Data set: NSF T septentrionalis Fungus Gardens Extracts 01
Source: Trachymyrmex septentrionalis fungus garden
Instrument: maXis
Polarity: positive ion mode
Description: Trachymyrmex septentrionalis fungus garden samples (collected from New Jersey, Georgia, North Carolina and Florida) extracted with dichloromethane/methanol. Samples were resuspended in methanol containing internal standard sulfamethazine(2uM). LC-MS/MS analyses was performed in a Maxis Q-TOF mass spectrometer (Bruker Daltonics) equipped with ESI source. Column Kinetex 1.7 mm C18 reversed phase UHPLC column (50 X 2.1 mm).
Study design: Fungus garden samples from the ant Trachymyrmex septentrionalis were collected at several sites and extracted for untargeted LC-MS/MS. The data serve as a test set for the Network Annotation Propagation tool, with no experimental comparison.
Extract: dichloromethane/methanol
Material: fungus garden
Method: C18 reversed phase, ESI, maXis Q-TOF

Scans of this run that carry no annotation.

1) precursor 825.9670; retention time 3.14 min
240.066 58
265.101 54
355.087 51
371.130 66
379.147 56
406.226 52
411.201 53
422.287 60
480.155 52
503.224 52
506.091 68
511.165 50
511.253 65
526.251 50
535.155 58
602.224 50
651.118 53
766.219 62
811.135 59
822.009 100
823.007 56
825.967 999

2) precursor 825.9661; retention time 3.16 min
183.065 61
185.085 48
251.091 50
257.067 62
307.123 49
315.023 52
341.072 50
360.108 65
374.197 56
413.148 84
454.163 48
502.508 47
520.674 56
539.698 52
574.149 68
589.272 52
633.083 48
705.079 48
736.188 49
746.249 53
822.006 92
825.970 999

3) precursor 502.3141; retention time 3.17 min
177.091 55
221.041 67
227.103 52
262.029 59
271.117 53
287.111 52
297.141 60
331.147 68
359.081 58
372.276 61
378.200 60
379.070 74
440.300 61
456.303 68
457.339 72
483.294 53
484.273 54
484.309 266
495.241 51
500.259 156
500.291 62
502.314 999

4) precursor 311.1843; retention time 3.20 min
173.089 91
182.067 117
187.108 118
189.099 88
189.128 138
191.075 205
205.089 175
206.118 115
212.024 114
217.057 123
222.107 87
223.093 130
226.114 159
234.080 151
235.058 97
242.989 90
253.060 97
278.132 90
279.084 150
282.142 114
285.176 90
311.183 999

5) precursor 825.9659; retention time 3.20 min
213.118 59
327.175 46
351.179 44
369.137 64
386.191 51
409.109 53
409.231 57
410.144 57
438.141 69
445.091 49
480.140 53
491.676 55
496.098 52
507.186 70
511.144 70
553.120 69
586.695 52
604.692 49
621.274 46
659.195 53
822.016 115
825.964 999

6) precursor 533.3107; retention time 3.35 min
171.120 360
187.147 327
189.130 237
191.069 275
203.140 353
209.132 329
213.125 351
215.110 314
241.017 231
245.155 334
247.136 489
259.131 292
342.140 244
433.282 310
451.281 281
469.292 242
471.308 257
480.271 316
481.276 316
515.297 230
530.313 999
531.307 650

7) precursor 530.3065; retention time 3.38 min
171.115 68
175.110 56
203.143 86
215.144 52
234.114 48
246.184 53
251.177 86
257.111 81
265.184 63
282.124 56
288.100 48
373.106 51
373.156 50
435.223 52
465.213 48
484.310 89
497.290 75
512.304 81
513.209 61
513.308 67
514.311 118
530.312 999

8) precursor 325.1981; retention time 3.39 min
181.058 166
187.075 137
187.113 135
191.063 137
194.003 163
197.125 181
205.114 208
207.027 213
219.132 170
229.089 189
231.103 168
232.069 228
233.117 241
243.071 146
247.098 140
260.189 152
262.963 153
264.199 150
285.183 157
289.174 137
307.183 357
325.197 999

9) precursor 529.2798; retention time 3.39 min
200.151 480
213.126 854
233.089 863
237.092 480
241.128 519
255.105 495
291.081 606
295.169 480
317.089 509
323.079 485
417.246 524
425.231 737
435.140 480
451.254 543
461.270 611
475.241 645
486.319 611
511.248 514
511.298 562
514.310 999
527.226 485
527.314 572

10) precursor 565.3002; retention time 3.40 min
173.136 486
187.110 482
199.113 550
213.128 546
229.158 362
249.147 999
267.157 793
275.090 410
277.107 844
319.112 368
349.218 359
361.162 445
361.212 362
385.245 366
419.254 458
421.269 388
447.252 445
453.266 437
465.266 599
483.272 523
493.258 378
529.276 924

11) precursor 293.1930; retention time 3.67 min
177.056 171
194.062 157
194.091 252
202.103 175
218.033 157
219.176 163
221.119 165
230.107 999
231.125 149
235.063 230
239.025 165
239.155 185
243.098 271
247.124 161
248.115 397
256.084 197
257.119 364
259.079 181
261.086 271
265.120 214
275.097 149
277.031 224

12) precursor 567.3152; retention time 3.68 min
175.156 335
191.064 163
201.089 154
208.115 150
217.121 158
235.058 158
243.135 184
275.046 158
279.090 206
297.126 165
327.197 170
336.199 181
354.124 218
417.133 191
422.252 163
422.284 170
459.279 180
467.282 167
503.304 999
504.295 213
529.254 150
531.304 156

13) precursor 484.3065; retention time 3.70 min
185.128 90
190.106 40
195.105 39
195.135 42
197.104 65
201.118 51
204.151 80
231.133 47
243.093 51
243.138 67
255.123 54
265.125 59
299.160 49
431.167 42
431.246 52
440.314 78
441.316 43
466.297 116
467.296 62
468.316 78
482.276 57
484.303 999

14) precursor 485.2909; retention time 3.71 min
177.124 441
189.126 348
213.163 455
253.109 377
255.126 586
266.131 345
297.128 373
298.085 395
301.154 441
329.184 338
339.193 505
373.069 387
390.083 391
433.239 558
441.288 334
446.247 341
457.188 334
466.291 999
467.320 430
468.317 345
469.298 363
483.264 693

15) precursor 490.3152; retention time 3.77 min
187.113 235
191.067 160
199.110 177
201.133 176
203.144 254
207.135 170
209.129 183
227.180 171
231.134 152
233.120 284
252.154 186
253.164 151
339.215 158
399.139 155
443.256 154
443.315 182
455.286 182
471.264 157
472.303 735
473.296 196
488.229 152
490.316 999

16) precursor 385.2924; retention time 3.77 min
175.145 137
183.120 111
185.075 125
200.125 119
201.125 116
235.090 112
241.170 120
243.190 133
253.078 100
257.080 102
258.157 125
272.172 109
273.196 102
284.083 101
287.074 118
287.163 105
318.144 156
322.064 113
325.077 140
337.242 100
369.156 143
385.288 999

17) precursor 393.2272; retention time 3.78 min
185.134 56
197.138 62
198.123 34
199.158 32
203.144 123
212.155 47
215.081 35
231.078 36
239.141 31
252.160 32
259.148 44
267.159 999
267.290 31
268.160 127
269.156 78
281.187 31
283.176 52
297.079 31
329.200 43
373.157 41
377.197 38
393.226 120

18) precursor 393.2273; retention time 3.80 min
181.050 33
189.122 55
191.034 38
193.108 34
203.145 110
215.142 56
232.183 34
233.137 39
243.140 34
267.121 35
267.160 999
268.164 137
279.172 33
299.202 44
311.210 38
312.111 45
327.193 54
329.172 41
335.175 35
347.186 43
359.084 35
391.206 40

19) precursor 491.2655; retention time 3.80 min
185.097 169
186.097 134
187.110 143
189.128 150
207.112 142
215.190 132
235.141 177
267.159 138
287.052 999
288.055 365
301.149 153
311.196 149
365.167 141
396.120 145
399.217 161
403.210 190
425.236 175
427.167 144
453.255 180
455.247 137
489.248 185
491.267 201

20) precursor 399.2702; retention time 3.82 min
194.083 100
201.096 95
221.123 111
236.080 105
267.122 164
269.072 141
283.175 147
313.021 111
315.157 161
319.271 108
321.140 117
329.184 135
337.269 999
339.246 97
340.114 107
355.151 105
366.255 100
395.370 120
397.168 99
397.230 206
397.253 228
399.272 560

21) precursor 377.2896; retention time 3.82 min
175.153 253
188.171 140
189.162 561
191.185 184
205.163 170
205.194 358
209.141 174
221.152 213
224.158 232
231.177 229
233.046 161
241.112 146
243.208 156
245.224 999
249.186 693
259.248 148
273.142 143
287.233 243
301.027 149
305.249 739
335.084 151
341.210 172

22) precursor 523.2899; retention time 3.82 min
189.125 526
191.136 246
199.114 278
203.143 284
205.162 246
223.109 326
231.135 292
235.144 386
249.150 294
263.142 281
268.170 252
269.151 286
349.238 272
391.230 515
401.264 267
409.235 456
413.265 254
437.232 295
441.266 400
469.184 269
477.283 999
478.293 257

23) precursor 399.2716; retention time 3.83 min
173.043 162
177.126 185
185.131 134
194.048 150
199.108 157
203.069 175
249.123 168
259.136 150
259.217 200
277.143 211
278.190 137
287.044 158
307.102 143
313.111 140
317.138 191
319.193 155
328.142 139
337.270 867
381.268 252
383.143 160
397.215 280
399.271 999

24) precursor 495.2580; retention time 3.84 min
175.153 242
185.130 851
186.134 283
187.145 202
193.087 207
203.142 567
217.156 210
221.157 189
231.139 999
249.148 810
267.162 214
273.154 207
273.170 180
274.161 164
281.151 246
289.064 209
349.227 170
359.186 190
361.205 170
407.255 214
417.238 204
463.274 217

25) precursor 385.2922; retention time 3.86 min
179.181 83
183.117 81
183.217 92
187.110 143
193.134 96
199.116 116
217.103 109
229.122 130
236.150 105
239.116 85
246.097 93
250.214 82
263.141 85
265.171 112
298.149 101
309.077 89
333.091 89
339.125 100
369.237 82
383.201 102
383.259 103
385.294 999

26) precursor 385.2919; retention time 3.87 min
187.113 126
203.114 122
227.138 76
231.139 110
240.110 92
242.071 76
247.119 82
253.031 76
253.135 129
254.148 90
255.181 82
258.117 80
266.090 117
278.107 79
283.202 83
296.097 76
321.072 93
333.085 75
338.194 74
345.173 75
351.141 96
385.290 999

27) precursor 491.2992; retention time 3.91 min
177.126 206
191.109 260
191.140 238
193.104 209
203.107 424
203.141 300
206.120 252
207.103 246
215.143 259
231.069 230
231.133 344
239.142 206
271.175 203
281.190 221
287.055 999
288.060 304
291.202 248
305.179 246
321.214 225
347.234 339
419.270 221
455.254 222

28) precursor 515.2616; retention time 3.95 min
173.136 285
189.090 287
199.149 327
200.155 269
201.124 299
245.126 331
265.196 277
285.159 257
285.188 307
307.152 355
339.119 345
339.193 279
365.215 369
405.217 279
417.282 263
471.266 301
481.283 419
486.352 371
498.293 257
499.297 317
513.280 405
515.259 999

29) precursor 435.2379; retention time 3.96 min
187.112 626
199.110 999
201.124 543
209.083 440
223.149 710
255.171 761
258.040 531
259.089 468
261.127 448
261.194 420
280.146 468
297.136 448
302.147 436
327.163 658
339.188 777
371.180 642
371.218 872
372.222 555
382.274 428
388.230 507
399.217 507
417.227 983

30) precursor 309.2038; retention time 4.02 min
179.110 97
186.109 136
187.087 136
189.091 130
203.106 136
205.120 106
213.126 97
217.053 145
220.130 132
229.084 104
231.140 138
233.095 149
245.221 79
247.069 116
249.069 87
249.113 84
251.014 116
273.174 90
277.142 106
291.195 241
293.061 97
309.207 999
